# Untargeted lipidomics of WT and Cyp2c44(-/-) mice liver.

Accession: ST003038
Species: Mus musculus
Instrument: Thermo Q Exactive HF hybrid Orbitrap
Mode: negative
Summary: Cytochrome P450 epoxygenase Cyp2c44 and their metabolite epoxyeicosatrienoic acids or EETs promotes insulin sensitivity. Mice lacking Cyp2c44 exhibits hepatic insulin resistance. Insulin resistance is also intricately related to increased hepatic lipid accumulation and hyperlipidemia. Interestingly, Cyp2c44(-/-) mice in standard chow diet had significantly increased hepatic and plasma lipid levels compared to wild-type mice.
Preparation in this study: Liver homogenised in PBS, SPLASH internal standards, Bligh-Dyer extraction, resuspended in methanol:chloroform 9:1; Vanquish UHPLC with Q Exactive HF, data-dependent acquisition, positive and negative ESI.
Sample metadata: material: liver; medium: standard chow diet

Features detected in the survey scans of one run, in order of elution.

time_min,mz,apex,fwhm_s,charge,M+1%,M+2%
7.80,536.3886,4.0e5,4,-,-,-
7.80,679.5877,3.7e5,21,-,-,-
7.80,887.5860,3.3e5,9,-,-,-
7.80,409.3117,2.1e5,5,-,-,-
7.80,817.5451,1.9e5,10,-,-,-
7.80,940.5334,1.7e5,4,-,-,-
7.80,256.2365,1.3e5,11,-,-,-
7.80,552.5088,8.0e4,9,-,-,-
7.81,844.5697,1.1e6,7,1,49,-
7.81,870.5867,1.0e6,12,1,51,-
7.81,938.5928,9.0e5,5,1,64,-
7.81,587.4318,6.8e5,5,-,-,-
7.81,493.4631,6.3e5,6,1,38,-
7.81,774.5303,5.1e5,7,1,48,-
7.81,648.4485,4.8e5,4,-,-,-
7.81,575.5046,4.5e5,4,-,-,-
7.81,398.3726,3.7e5,12,-,-,-
7.81,301.2392,3.2e5,8,-,-,-
7.81,557.4578,2.6e5,16,-,-,-
7.81,730.5034,2.5e5,9,1,40,-
7.81,495.4790,1.7e5,7,-,-,-
7.81,757.5232,9.9e4,15,-,-,-
7.83,563.5044,9.7e5,7,1,39,-
7.83,850.5229,8.4e5,5,1,50,19
7.83,311.2236,6.9e5,9,-,-,-
7.83,815.5070,3.2e5,3,-,-,-
7.83,608.5344,2.3e5,9,-,-,-
7.83,271.2280,1.3e5,33,-,-,-
7.83,880.5727,1.2e5,5,-,-,-
7.85,864.5404,1.1e6,5,1,51,-
7.85,758.4764,8.1e5,9,1,47,-
7.85,523.4736,8.0e5,6,1,31,-
7.85,643.4365,6.7e5,3,-,-,-
7.85,877.2163,6.0e5,5,1,79,82
7.85,638.4404,6.0e5,5,1,46,-
7.85,411.3849,5.2e5,9,1,29,-
7.85,826.5242,4.7e5,5,1,49,26
7.85,636.4599,3.5e5,6,1,66,-
7.85,852.4814,3.3e5,7,1,55,-
7.85,493.3726,2.7e5,11,-,-,-
7.85,964.6501,2.2e5,5,-,-,-
7.85,790.5365,1.3e5,17,-,-,-
7.85,711.4680,1.1e5,15,-,-,-
7.85,630.4762,9.5e4,5,-,-,-
7.85,221.1184,8.4e4,31,-,-,-
7.87,617.4206,9.1e5,7,-,-,-
7.87,610.4458,8.0e5,5,-,-,-
7.87,840.5410,6.8e5,6,-,-,-
7.87,581.5150,5.7e5,8,1,38,-
7.87,887.5054,3.9e5,5,-,-,-
7.87,758.5346,3.4e5,6,1,39,-
7.87,204.8806,3.3e5,5,-,-,-
7.87,633.4077,2.5e5,5,-,-,-
7.87,629.4203,2.2e5,5,-,-,-
7.87,204.8869,2.0e5,5,-,-,-
7.87,756.4621,1.2e5,5,-,-,-
7.87,269.2124,1.1e5,70,-,-,-
7.87,280.2367,9.6e4,43,-,-,-
7.89,886.5835,5.8e5,7,-,-,-
7.89,804.4834,5.8e5,7,1,61,-
7.89,607.3923,5.5e5,5,-,-,-
7.89,860.5466,4.6e5,5,-,-,-
7.89,589.5201,1.8e5,6,-,-,-
7.89,200.1195,1.2e5,18,-,-,-
7.91,782.5351,1.2e6,11,1,43,-
7.91,596.4358,7.2e5,5,-,-,-
7.91,520.3776,3.7e5,5,-,-,-
7.91,756.5179,3.1e5,12,-,-,-
7.91,766.5043,1.7e5,6,-,-,-
7.91,201.1134,1.3e5,34,-,-,-
7.91,621.4791,1.3e5,6,-,-,-
7.91,693.4571,1.2e5,10,-,-,-
7.91,1589.0425,1.2e5,8,-,-,-
7.91,695.4737,1.1e5,12,-,-,-
7.93,586.4510,9.2e5,6,1,38,-
7.93,790.5035,6.7e5,5,1,42,-
7.93,621.5464,6.4e5,6,1,34,-
7.93,505.4632,3.9e5,6,-,-,-
7.93,876.6010,2.9e5,5,-,-,-
7.93,577.4519,2.3e5,8,-,-,-
7.93,679.4788,1.4e5,14,-,-,-
7.93,437.4003,8.1e4,18,-,-,-
7.95,776.4887,1.2e6,5,1,47,-
7.95,924.5769,1.2e6,5,1,61,-
7.95,908.5817,8.1e5,3,-,-,-
7.95,595.5308,8.0e5,5,1,43,-
7.95,607.4218,6.7e5,6,1,38,-
7.95,754.5042,6.1e5,6,-,-,-
7.95,792.5192,5.7e5,5,-,-,-
7.95,697.4175,5.4e5,5,1,39,-
7.95,802.5025,3.2e5,6,1,51,-
7.95,713.4481,2.9e5,8,-,-,-
7.95,727.4649,2.6e5,7,-,-,-
7.95,619.4223,2.5e5,7,1,42,-
7.95,543.4556,2.3e5,3,-,-,-
7.95,669.4953,2.0e5,6,-,-,-
7.95,890.5200,1.9e5,5,-,-,-
7.95,695.5104,1.5e5,7,-,-,-
7.95,740.5223,8.9e4,6,-,-,-
7.95,867.5191,8.6e4,8,-,-,-
7.97,509.4917,5.8e5,6,1,36,-
7.97,662.4637,4.3e5,5,-,-,-
7.97,814.5186,4.1e5,5,-,-,-
7.97,609.5460,3.4e5,6,-,-,-
7.97,916.6293,2.6e5,6,1,54,-
7.97,649.6121,1.6e5,17,1,41,-
7.97,446.3771,1.2e5,6,-,-,-
7.98,743.4884,8.4e5,4,1,45,-
7.98,916.5323,6.2e5,9,-,-,-
7.98,522.3934,5.5e5,4,-,-,-
7.98,892.5308,4.7e5,4,1,60,-
7.98,838.5185,4.3e5,10,1,84,-
7.98,212.1372,3.6e5,4,-,-,-
7.98,206.1371,2.7e5,4,-,-,-
7.98,212.1436,2.3e5,6,-,-,-
7.98,764.4883,2.1e5,7,-,-,-
7.98,714.5088,1.9e5,6,-,-,-
7.98,212.3880,1.9e5,10,-,-,-
7.98,784.5415,1.5e5,6,-,-,-
7.98,381.3379,1.5e5,7,-,-,-
7.98,662.5817,1.1e5,9,-,-,-
7.98,1576.0592,9.1e4,4,-,-,-
8.00,745.5030,9.0e5,6,1,45,11
8.00,647.4522,5.5e5,6,1,42,-
8.00,820.5701,3.2e5,7,-,-,-
8.00,679.5146,1.3e5,13,-,-,-
8.00,304.2370,9.6e4,33,-,-,-
8.02,575.4317,7.4e5,6,-,-,-
8.02,870.5254,2.9e5,10,-,-,-
8.02,710.4765,2.8e5,7,-,-,-
8.02,216.0133,8.7e4,9,-,-,-
8.04,942.5486,1.1e6,5,1,53,17
8.04,611.4678,8.1e5,5,1,41,-
8.04,870.5868,7.7e5,6,-,-,-
8.04,864.5343,7.6e5,5,1,55,-
8.04,218.6410,7.2e5,5,-,-,-
8.04,218.6478,5.0e5,5,-,-,-
8.04,218.8917,3.7e5,5,-,-,-
8.04,218.8985,2.6e5,5,-,-,-
8.04,581.5508,2.0e5,8,-,-,-
8.04,519.4781,9.2e4,12,-,-,-
8.06,1590.0541,7.8e5,6,1,91,-
8.06,828.5770,7.3e5,5,1,45,-
8.06,591.5359,3.6e5,9,1,38,-
8.06,567.4991,1.1e5,7,-,-,-
8.06,293.2125,8.4e4,15,-,-,-
8.08,812.5477,9.3e5,8,1,46,-
8.08,952.2352,4.7e5,5,-,-,-
8.08,872.5454,3.2e5,6,1,72,-
8.08,713.4498,2.9e5,6,-,-,-
8.08,630.4761,1.0e5,7,-,-,-
8.08,633.5828,1.0e5,6,-,-,-
8.10,797.5359,1.2e6,5,-,-,-
8.10,551.5048,1.1e6,5,1,44,-
8.10,794.5061,1.0e6,6,-,-,-
8.10,635.5620,9.8e5,9,1,46,-
8.10,523.5099,8.4e5,5,1,36,-
8.10,1586.0451,8.3e5,3,1,92,46
8.10,1540.0398,6.4e5,5,1,84,-
8.10,697.4541,6.0e5,6,1,37,-
8.10,904.6038,5.7e5,4,-,-,-
8.10,828.4802,4.4e5,5,1,63,-
8.10,727.4649,4.3e5,5,1,35,-
8.10,621.4372,3.9e5,6,-,-,-
8.10,1564.0400,3.6e5,6,1,102,-
8.10,892.5305,3.3e5,5,-,-,-
8.10,499.3801,2.4e5,6,-,-,-
8.10,879.5963,2.4e5,4,-,-,-
8.10,593.5157,2.3e5,11,1,43,-
8.10,681.4231,2.3e5,9,-,-,-
8.10,665.6076,1.9e5,4,-,-,-
8.10,890.5552,1.7e5,6,1,71,-
8.10,871.5261,1.0e5,8,-,-,-
8.10,533.4577,1.0e5,11,-,-,-
8.10,652.4872,9.8e4,8,-,-,-
8.10,705.6036,9.3e4,28,-,-,-
8.10,766.6284,9.2e4,15,-,-,-
8.12,1595.0106,7.7e5,6,1,51,-
8.12,201.6255,6.7e5,4,-,-,-
8.12,605.5513,6.6e5,13,-,-,-
8.12,830.5338,6.4e5,6,1,42,-
8.12,869.5179,5.1e5,4,-,-,-
8.12,201.6316,4.4e5,4,-,-,-
8.12,343.2282,3.7e5,8,-,-,-
8.12,808.5446,3.6e5,9,-,-,-
8.12,201.8763,3.3e5,4,-,-,-
8.12,721.6350,3.0e5,6,1,53,-
8.12,711.4747,1.9e5,9,-,-,-
8.12,559.4720,1.4e5,10,-,-,-
8.12,703.6250,1.1e5,22,-,-,-
8.12,705.6401,1.1e5,13,-,-,-
8.12,675.5936,9.9e4,18,-,-,-
8.12,779.6399,9.7e4,22,-,-,-
8.12,733.6362,9.6e4,31,-,-,-
8.12,603.5358,8.6e4,9,-,-,-
8.12,761.6684,8.3e4,18,-,-,-
8.14,782.5355,8.5e5,4,1,47,-
8.14,632.4929,7.4e5,6,1,39,-
8.14,1566.0559,4.6e5,9,1,121,-
8.14,919.5523,3.1e5,4,-,-,-
8.14,834.5661,2.9e5,6,1,39,-
8.14,750.6351,1.1e5,19,-,-,-
8.14,451.4160,1.0e5,4,-,-,-
8.14,807.6728,1.0e5,32,-,-,-
8.14,747.6500,9.7e4,9,-,-,-
8.14,679.6217,9.1e4,16,-,-,-
8.14,692.5921,8.8e4,19,-,-,-
8.15,212.6410,4.9e5,4,-,-,-
8.15,617.5513,3.7e5,4,1,51,-
8.15,840.5305,3.6e5,4,1,80,-
8.15,926.5906,2.4e5,10,-,-,-
8.15,647.5978,1.8e5,16,1,62,-
8.15,593.5512,1.7e5,16,-,-,-
8.15,681.6019,1.1e5,19,-,-,-
8.15,777.6615,1.0e5,18,-,-,-
8.15,763.6448,9.2e4,13,-,-,-
8.17,764.5267,8.0e5,5,1,56,-
8.17,425.4005,6.8e5,9,1,31,-
8.17,1556.0904,6.1e5,6,1,82,46
8.17,200.1432,2.6e5,6,-,-,-
8.17,868.5287,2.4e5,6,-,-,-
8.17,1555.0676,2.3e5,9,-,-,-
8.17,740.5226,1.8e5,6,-,-,-
8.17,200.3881,1.5e5,7,-,-,-
8.17,809.5534,1.2e5,5,-,-,-
8.17,200.3938,1.1e5,6,-,-,-
8.19,1580.0914,9.8e5,5,1,97,-
8.19,214.3805,8.2e5,5,-,-,-
8.19,673.5056,5.2e5,5,-,-,-
8.19,214.3872,5.0e5,5,-,-,-
8.19,206.1372,4.3e5,5,-,-,-
8.19,214.6313,4.3e5,5,-,-,-
8.19,1516.0400,4.1e5,8,1,98,-
8.19,814.5220,3.4e5,5,1,61,-
8.19,220.8843,3.2e5,6,-,-,-
8.19,200.1373,3.1e5,7,-,-,-
8.19,206.1433,2.7e5,7,-,-,-
8.19,214.6379,2.5e5,5,-,-,-
8.19,649.5777,2.4e5,15,1,53,-
8.19,206.3880,2.1e5,7,-,-,-
8.19,220.8911,1.7e5,6,-,-,-
8.19,221.1352,1.7e5,6,-,-,-
8.19,925.5074,1.6e5,5,-,-,-
8.19,206.3940,1.4e5,7,-,-,-
8.21,766.5032,1.2e6,5,1,51,-
8.21,794.5340,1.0e6,5,-,-,-
8.21,295.2283,8.4e5,6,1,20,-
8.21,695.4667,6.2e5,5,1,37,-
8.21,1542.0552,5.0e5,9,1,110,-
8.21,611.4672,3.9e5,6,-,-,-
8.21,535.5101,3.4e5,7,1,44,-
8.21,606.5555,2.6e5,13,-,-,-
8.21,565.5193,2.5e5,6,-,-,-
8.21,766.5378,2.5e5,8,-,-,-
8.21,319.2284,1.7e5,6,-,-,-
8.21,709.4536,1.5e5,7,-,-,-
8.21,695.6179,1.1e5,14,-,-,-
8.21,301.2180,1.1e5,32,-,-,-
8.21,661.4703,1.1e5,6,-,-,-
8.23,206.6410,7.0e5,5,-,-,-
8.23,909.5505,6.9e5,6,1,53,-
8.23,816.5322,6.3e5,3,-,-,-
8.23,623.5615,4.2e5,6,1,41,-
8.23,206.8918,3.4e5,5,-,-,-
8.23,677.6086,3.1e5,6,-,-,-
8.23,780.5221,3.1e5,5,-,-,-
8.23,693.6031,3.1e5,25,1,43,-
8.23,860.5793,2.7e5,5,-,-,-
8.23,633.5816,1.9e5,5,-,-,-
8.23,691.6247,1.6e5,5,-,-,-
8.23,735.6519,1.4e5,14,-,-,-
8.23,691.6618,1.4e5,8,-,-,-
8.23,707.6192,1.2e5,26,-,-,-
8.23,751.6453,1.2e5,33,-,-,-
8.23,667.4422,1.0e5,7,-,-,-
8.25,822.5326,1.1e6,6,-,-,-
8.25,796.5145,1.1e6,5,1,56,-
8.25,814.5552,9.3e5,3,-,-,-
8.25,718.4815,7.6e5,3,-,-,-
8.25,866.5931,7.2e5,3,-,-,-
8.25,621.5820,6.7e5,5,1,31,-
8.25,895.5421,5.8e5,6,-,-,-
8.25,439.4159,4.9e5,8,1,36,-
8.25,663.5938,3.8e5,6,1,51,-
8.25,744.4997,2.8e5,5,-,-,-
8.25,637.5770,2.6e5,6,1,60,-
8.25,841.5771,2.3e5,4,-,-,-
8.25,720.4897,1.7e5,7,-,-,-
8.25,686.4768,1.4e5,5,-,-,-
8.25,805.5216,1.1e5,4,-,-,-
8.27,1588.0590,4.3e5,4,1,85,60
8.27,1554.0611,1.5e5,5,-,-,-
8.27,547.5102,8.5e4,9,-,-,-
8.29,773.5349,1.1e6,8,-,-,-
8.29,850.4864,6.9e5,7,-,-,-
8.29,850.6860,3.5e5,5,1,52,-
8.29,212.7695,1.2e5,5,-,-,-
8.31,844.4333,6.6e5,6,-,-,-
8.31,856.7574,6.3e5,6,-,-,-
8.31,850.0981,4.1e5,7,-,-,-
8.31,845.4230,3.4e5,6,-,-,-
8.31,857.7719,3.2e5,6,-,-,-
8.31,858.7857,9.5e4,5,-,-,-
8.33,212.6412,9.7e5,7,-,-,-
8.33,840.5334,6.9e5,7,1,51,43
8.33,918.5482,6.7e5,11,1,53,-
8.33,212.6477,6.7e5,7,2,24,-
8.33,212.8919,4.9e5,7,-,-,-
8.33,1568.0707,4.7e5,11,1,117,-
8.33,212.8984,3.4e5,7,-,-,-
8.33,821.5174,2.7e5,5,-,-,-
8.33,219.1447,1.3e5,7,2,21,-
8.33,1551.0622,1.1e5,7,1,117,-
8.35,771.5189,1.2e6,6,1,61,-
8.35,579.5358,9.1e5,5,1,37,-
8.35,902.5925,8.3e5,5,1,55,-
8.35,549.5258,8.0e5,7,1,37,15
8.35,838.5618,7.8e5,5,1,59,-
8.35,770.5133,5.1e5,5,-,-,-
8.35,1594.1049,4.1e5,4,1,98,81
8.35,824.5462,4.0e5,5,-,-,-
8.35,758.4991,3.8e5,4,1,40,-
8.35,719.4658,3.6e5,5,1,46,-
8.35,799.5450,1.6e5,5,-,-,-
8.35,868.5489,1.3e5,4,-,-,-
8.35,944.5631,8.6e4,6,-,-,-
8.37,724.4933,5.4e5,3,1,50,-
8.37,836.5819,5.2e5,5,1,56,-
8.37,897.5499,4.8e5,3,-,-,-
8.37,677.6081,4.7e5,5,1,45,-
8.37,607.5673,3.2e5,3,-,-,-
8.37,810.5667,3.2e5,5,-,-,-
8.37,744.4997,2.3e5,3,-,-,-
8.37,621.5823,2.2e5,3,-,-,-
8.37,1590.0742,1.7e5,3,-,-,-
8.37,852.4935,1.6e5,8,-,-,-
8.37,647.5975,1.5e5,8,-,-,-
8.37,782.5349,1.5e5,6,-,-,-
8.37,623.5959,1.5e5,7,-,-,-
8.37,663.5933,1.4e5,5,-,-,-
8.37,705.6407,1.3e5,4,-,-,-
8.37,1533.0775,1.1e5,3,-,-,-
8.37,453.4316,1.1e5,5,-,-,-
8.37,735.6520,1.0e5,9,-,-,-
8.38,206.8920,6.1e5,4,-,-,-
8.38,894.5469,5.2e5,6,1,55,-
8.38,213.1439,3.2e5,9,-,-,-
8.38,852.4747,2.5e5,8,-,-,-
8.38,563.5414,2.3e5,6,1,27,-
8.38,213.3957,1.6e5,4,-,-,-
8.40,820.6757,6.3e5,4,-,-,-
8.40,206.6475,6.1e5,4,2,15,-
8.40,832.5111,6.0e5,4,-,-,-
8.40,206.8982,3.0e5,4,-,-,-
8.40,593.5521,1.3e5,4,-,-,-
8.42,818.5354,1.1e6,5,1,50,-
8.42,750.5330,5.8e5,4,-,-,-
8.42,832.5496,2.0e5,7,-,-,-
8.42,869.5593,1.4e5,6,-,-,-
8.42,695.4671,1.3e5,5,-,-,-
8.42,733.4992,9.7e4,6,-,-,-
8.44,1552.0381,1.0e6,4,1,104,60
8.44,1584.1224,8.7e5,5,1,82,103
8.44,1494.0557,5.7e5,4,1,102,-
8.44,763.4304,2.8e5,8,-,-,-
8.44,763.5755,2.4e5,4,-,-,-
8.44,1583.0880,2.1e5,4,-,-,-
8.44,763.4466,2.0e5,7,-,-,-
8.44,649.6139,1.9e5,8,-,-,-
8.44,767.7795,1.1e5,9,-,-,-
8.44,732.4976,9.6e4,7,-,-,-
8.44,928.6083,9.4e4,8,-,-,-
8.46,848.5436,5.9e5,4,-,-,-
8.46,300.9639,3.3e5,11,-,-,-
8.46,685.4814,1.4e5,5,-,-,-
8.48,794.5353,7.0e5,5,1,45,-
8.48,200.6412,6.7e5,7,2,12,-
8.48,1592.0906,5.9e5,3,-,-,-
8.48,200.6471,4.3e5,7,-,-,-
8.48,792.5323,3.7e5,8,-,-,-
8.48,1505.1313,3.4e5,4,-,-,-
8.48,200.8918,3.1e5,7,-,-,-
8.48,796.5496,2.8e5,5,-,-,-
8.48,870.5488,2.8e5,7,-,-,-
8.48,1594.0984,2.6e5,3,-,-,-
8.48,1564.1337,2.5e5,3,-,-,-
8.48,782.6386,2.0e5,3,-,-,-
8.48,200.8978,2.0e5,7,-,-,-
8.48,208.6331,1.7e5,3,-,-,-
8.48,1507.1342,1.7e5,3,-,-,-
8.48,1466.0788,1.5e5,4,-,-,-
8.48,862.5966,1.1e5,7,1,77,-
8.48,208.8841,8.9e4,4,-,-,-
8.50,580.4945,1.2e6,4,1,42,-
8.52,762.8999,1.7e5,5,-,-,-
8.52,770.5341,1.4e5,7,-,-,-
8.54,221.3883,9.0e5,6,-,-,-
8.54,1523.0841,8.9e5,9,1,44,16
8.54,221.3952,5.4e5,6,-,-,-
8.54,221.6390,4.5e5,6,-,-,-
